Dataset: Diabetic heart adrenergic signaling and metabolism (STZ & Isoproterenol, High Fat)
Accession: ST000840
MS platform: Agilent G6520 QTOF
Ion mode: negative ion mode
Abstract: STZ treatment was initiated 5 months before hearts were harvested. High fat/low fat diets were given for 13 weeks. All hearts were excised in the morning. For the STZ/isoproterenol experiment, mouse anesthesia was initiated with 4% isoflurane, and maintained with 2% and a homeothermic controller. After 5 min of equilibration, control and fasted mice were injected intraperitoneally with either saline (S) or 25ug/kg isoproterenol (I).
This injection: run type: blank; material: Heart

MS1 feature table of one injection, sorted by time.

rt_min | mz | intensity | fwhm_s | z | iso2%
30.68 | 214.916 | 6.6e2 | 22 | - | -
30.68 | 180.988 | 5.3e2 | 11 | - | -
30.70 | 196.905 | 8.9e2 | 6 | - | -
30.70 | 314.906 | 6.9e2 | 35 | - | -
30.70 | 330.979 | 6.4e2 | 18 | - | -
30.71 | 996.015 | 5.1e2 | 11 | - | -
30.73 | 392.290 | 9.1e2 | 12 | - | -
30.76 | 174.059 | 6.6e2 | 102 | - | -
30.80 | 442.132 | 5.7e2 | 5 | - | -
30.83 | 406.160 | 1.0e3 | 106 | - | -
30.83 | 263.005 | 9.8e2 | 25 | - | -
30.83 | 241.217 | 7.9e2 | 11 | - | -
30.83 | 120.040 | 7.3e2 | 28 | - | -
30.83 | 210.933 | 7.0e2 | 42 | - | -
30.83 | 599.230 | 6.7e2 | 15 | - | -
30.85 | 316.882 | 1.2e3 | 66 | - | -
30.85 | 693.971 | 6.6e2 | 71 | - | -
30.86 | 284.269 | 6.9e2 | 26 | - | -
30.88 | 465.131 | 1.0e3 | 30 | - | -
30.88 | 263.009 | 9.1e2 | 9 | - | -
30.88 | 276.934 | 6.3e2 | 30 | - | -
30.88 | 358.878 | 6.0e2 | 37 | - | -
30.88 | 318.148 | 5.3e2 | 6 | - | -
30.91 | 233.043 | 1.2e3 | 10 | - | -
30.91 | 440.867 | 5.3e2 | 14 | - | -
30.93 | 176.898 | 9.0e2 | 25 | - | -
30.93 | 330.917 | 8.1e2 | 12 | - | -
30.93 | 242.965 | 6.1e2 | 8 | - | -
30.93 | 171.138 | 5.4e2 | 27 | - | -
30.95 | 259.922 | 1.1e3 | 25 | - | -
30.95 | 197.808 | 5.4e2 | 67 | - | -
30.96 | 177.043 | 7.9e2 | 56 | - | -
30.96 | 293.182 | 6.9e2 | 9 | - | -
30.98 | 691.976 | 5.9e2 | 75 | - | -
30.98 | 180.991 | 5.6e2 | 9 | - | -
31.00 | 965.999 | 7.4e2 | 75 | - | -
31.00 | 271.098 | 6.9e2 | 34 | - | -
31.00 | 396.859 | 6.0e2 | 29 | - | -
31.01 | 332.911 | 5.6e2 | 18 | - | -
31.05 | 289.059 | 1.3e3 | 75 | - | -
